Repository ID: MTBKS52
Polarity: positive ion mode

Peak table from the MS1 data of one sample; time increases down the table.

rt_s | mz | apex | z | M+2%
884 | 562.490 | 2.0e1 | - | -
884 | 607.554 | 1.4e1 | - | -
885 | 311.243 | 6.1e1 | - | -
885 | 497.277 | 3.4e1 | - | -
885 | 575.464 | 1.4e1 | - | -
885 | 632.564 | 2.2e1 | - | -
885 | 526.493 | 1.6e1 | - | -
885 | 558.465 | 1.4e1 | - | -
886 | 112.519 | 4.3e1 | - | -
886 | 540.157 | 2.5e1 | - | -
886 | 100.016 | 1.9e1 | - | -
886 | 813.292 | 1.4e1 | - | -
886 | 245.870 | 2.3e1 | - | -
886 | 496.446 | 2.3e1 | - | -
886 | 540.515 | 2.1e1 | - | -
886 | 269.065 | 2.1e1 | - | -
886 | 812.312 | 1.5e1 | - | -
887 | 449.236 | 4.2e1 | - | -
887 | 383.163 | 4.1e1 | - | -
887 | 101.076 | 3.1e1 | - | -
887 | 531.325 | 1.8e1 | - | -
887 | 615.350 | 1.6e1 | - | -
887 | 727.421 | 4.4e1 | - | -
887 | 574.488 | 2.2e1 | - | -
888 | 607.563 | 1.4e1 | - | -
888 | 508.448 | 2.7e1 | - | -
888 | 100.020 | 1.7e1 | - | -
889 | 140.997 | 5.0e1 | - | -
889 | 658.559 | 1.6e1 | - | -
889 | 581.534 | 1.5e1 | - | -
889 | 873.437 | 6.0e1 | - | -
889 | 494.444 | 3.3e1 | - | -
889 | 483.239 | 2.1e1 | - | -
889 | 586.475 | 1.7e1 | - | -
889 | 674.588 | 1.4e1 | - | -
890 | 485.247 | 3.5e1 | - | -
890 | 650.592 | 1.7e1 | - | -
890 | 562.502 | 2.5e1 | - | -
890 | 682.094 | 1.8e1 | - | -
891 | 182.961 | 3.7e1 | - | -
891 | 352.165 | 2.6e1 | - | -
891 | 588.495 | 2.1e1 | - | -
891 | 337.251 | 2.0e1 | - | -
891 | 660.591 | 1.9e1 | - | -
891 | 678.623 | 1.8e1 | - | -
891 | 687.085 | 1.5e1 | - | -
891 | 485.257 | 4.9e1 | - | -
891 | 540.507 | 2.2e1 | - | -
891 | 616.517 | 2.1e1 | - | -
891 | 582.184 | 2.0e1 | - | -
891 | 529.212 | 1.9e1 | - | -
891 | 497.447 | 1.5e1 | - | -
892 | 522.471 | 3.2e1 | - | -
892 | 568.535 | 2.3e1 | - | -
892 | 618.544 | 2.1e1 | - | -
892 | 532.447 | 2.0e1 | - | -
892 | 650.609 | 1.6e1 | - | -
892 | 291.611 | 1.5e1 | - | -
893 | 543.153 | 3.9e1 | - | -
893 | 468.426 | 1.7e1 | - | -
893 | 641.071 | 1.6e1 | - | -
893 | 245.876 | 3.6e1 | - | -
893 | 506.218 | 3.3e1 | - | -
894 | 606.539 | 2.6e1 | - | -
894 | 580.527 | 2.5e1 | - | -
895 | 302.963 | 5.7e1 | - | -
895 | 466.237 | 3.8e1 | - | -
895 | 604.527 | 2.7e1 | - | -
895 | 470.434 | 1.9e1 | - | -
895 | 113.019 | 6.3e1 | - | -
895 | 223.983 | 3.8e1 | - | -
895 | 144.987 | 2.4e1 | - | -
895 | 615.351 | 1.7e1 | - | -
895 | 599.367 | 1.7e1 | - | -
895 | 927.153 | 1.4e1 | - | -
896 | 313.885 | 1.7e1 | - | -
896 | 611.560 | 1.4e1 | - | -
896 | 115.967 | 4.4e1 | - | -
896 | 552.509 | 3.3e1 | - | -
896 | 646.564 | 1.9e1 | - | -
896 | 575.490 | 1.6e1 | - | -
896 | 686.608 | 1.5e1 | - | -
896 | 456.436 | 1.4e1 | - | -
897 | 578.515 | 3.1e1 | - | -
897 | 636.582 | 2.7e1 | - | -
897 | 302.966 | 4.8e1 | - | -
897 | 550.499 | 3.2e1 | - | -
897 | 648.587 | 2.6e1 | - | -
898 | 354.320 | 7.7e1 | 1 | -
898 | 186.977 | 4.9e1 | - | -
898 | 608.562 | 3.3e1 | - | -
898 | 548.465 | 2.7e1 | - | -
898 | 620.561 | 2.7e1 | - | -
898 | 662.593 | 2.0e1 | - | -
898 | 146.981 | 1.9e1 | - | -
898 | 114.014 | 1.9e1 | - | -
898 | 537.473 | 1.6e1 | - | -
898 | 101.014 | 2.5e1 | - | -
898 | 110.021 | 2.4e1 | - | -
899 | 336.310 | 5.8e1 | - | -
899 | 542.164 | 3.6e1 | - | -
899 | 482.428 | 2.4e1 | - | -
899 | 544.169 | 1.6e1 | - | -
899 | 581.539 | 1.6e1 | - | -
899 | 468.414 | 1.5e1 | - | -
899 | 284.902 | 4.2e1 | - | -
899 | 632.559 | 2.7e1 | - | -
900 | 339.151 | 6.1e1 | - | -
900 | 529.212 | 3.4e1 | - | -
900 | 606.548 | 3.1e1 | - | -
900 | 506.430 | 3.0e1 | - | -
900 | 377.299 | 2.8e1 | - | -
900 | 286.900 | 1.9e1 | - | -
900 | 467.247 | 6.1e1 | - | -
900 | 508.454 | 3.9e1 | - | -
900 | 596.574 | 2.6e1 | - | -
900 | 616.354 | 2.3e1 | - | -
900 | 715.133 | 1.7e1 | - | -
900 | 100.959 | 1.6e1 | - | -
901 | 524.490 | 3.3e1 | - | -
901 | 552.509 | 3.2e1 | - | -
901 | 149.022 | 1.5e1 | - | -
901 | 154.968 | 1.4e1 | - | -
901 | 592.536 | 3.4e1 | - | -
901 | 496.457 | 3.2e1 | - | -
901 | 506.231 | 2.4e1 | - | -
901 | 509.251 | 2.2e1 | - | -
901 | 605.536 | 1.9e1 | - | -
902 | 115.969 | 7.2e1 | - | -
902 | 354.314 | 6.7e1 | - | -
902 | 548.481 | 3.6e1 | 1 | -
902 | 580.536 | 3.6e1 | - | -
902 | 448.221 | 2.2e1 | - | -
902 | 338.313 | 1.5e1 | - | -
902 | 496.445 | 3.3e1 | - | -
902 | 138.981 | 2.5e1 | - | -
902 | 641.075 | 2.4e1 | - | -
902 | 484.449 | 2.2e1 | - | -
903 | 145.953 | 3.8e1 | - | -
903 | 504.422 | 1.9e1 | - | -
903 | 165.990 | 3.9e1 | - | -
903 | 554.386 | 3.3e1 | - | -
903 | 555.527 | 1.5e1 | - | -
903 | 690.646 | 1.4e1 | - | -
904 | 634.578 | 3.5e1 | - | -
904 | 678.631 | 2.1e1 | - | -
904 | 676.613 | 1.9e1 | - | -
904 | 580.159 | 1.9e1 | - | -
904 | 182.965 | 5.4e1 | - | -
904 | 447.218 | 5.3e1 | - | -
904 | 566.522 | 3.9e1 | - | -
904 | 618.545 | 3.0e1 | - | -
904 | 603.370 | 2.9e1 | - | -
904 | 736.413 | 2.7e1 | - | -
904 | 241.876 | 1.9e1 | - | -
904 | 572.470 | 1.8e1 | - | -
904 | 539.488 | 1.7e1 | - | -
905 | 524.473 | 4.5e1 | - | -
905 | 482.433 | 3.8e1 | - | -
905 | 494.437 | 3.0e1 | - | -
905 | 646.584 | 2.5e1 | - | -
905 | 117.968 | 2.5e1 | - | -
905 | 114.016 | 2.4e1 | - | -
905 | 140.995 | 8.0e1 | - | -
905 | 536.478 | 4.7e1 | - | -
905 | 282.268 | 3.7e1 | - | -
905 | 586.491 | 1.8e1 | - | -
905 | 167.983 | 1.6e1 | - | -
905 | 659.575 | 1.5e1 | - | -
905 | 478.410 | 1.4e1 | - | -
906 | 735.409 | 6.7e1 | - | -
906 | 510.467 | 4.2e1 | - | -
906 | 616.525 | 2.4e1 | - | -
906 | 767.384 | 2.3e1 | - | -
906 | 687.068 | 1.8e1 | - | -
906 | 642.539 | 1.6e1 | - | -
906 | 639.084 | 1.4e1 | - | -
906 | 337.251 | 1.4e1 | - | -
906 | 144.986 | 4.8e1 | - | -
906 | 101.511 | 4.1e1 | - | -
906 | 522.457 | 3.8e1 | - | -
906 | 568.528 | 3.4e1 | - | -
906 | 619.562 | 2.3e1 | - | -
906 | 457.315 | 1.8e1 | - | -
907 | 182.962 | 6.4e1 | - | -
907 | 624.599 | 2.8e1 | - | -
907 | 291.246 | 2.5e1 | - | -
907 | 614.524 | 2.2e1 | - | -
907 | 633.574 | 1.8e1 | - | -
907 | 559.342 | 3.6e1 | - | -
907 | 576.506 | 3.1e1 | - | -
907 | 447.224 | 2.8e1 | - | -
907 | 100.962 | 2.1e1 | - | -
907 | 113.971 | 2.0e1 | - | -
907 | 413.251 | 1.8e1 | - | -
908 | 620.570 | 3.8e1 | - | -
908 | 468.431 | 1.9e1 | - | -
908 | 454.406 | 1.6e1 | - | -
908 | 186.979 | 5.7e1 | - | -
908 | 302.965 | 4.2e1 | - | -
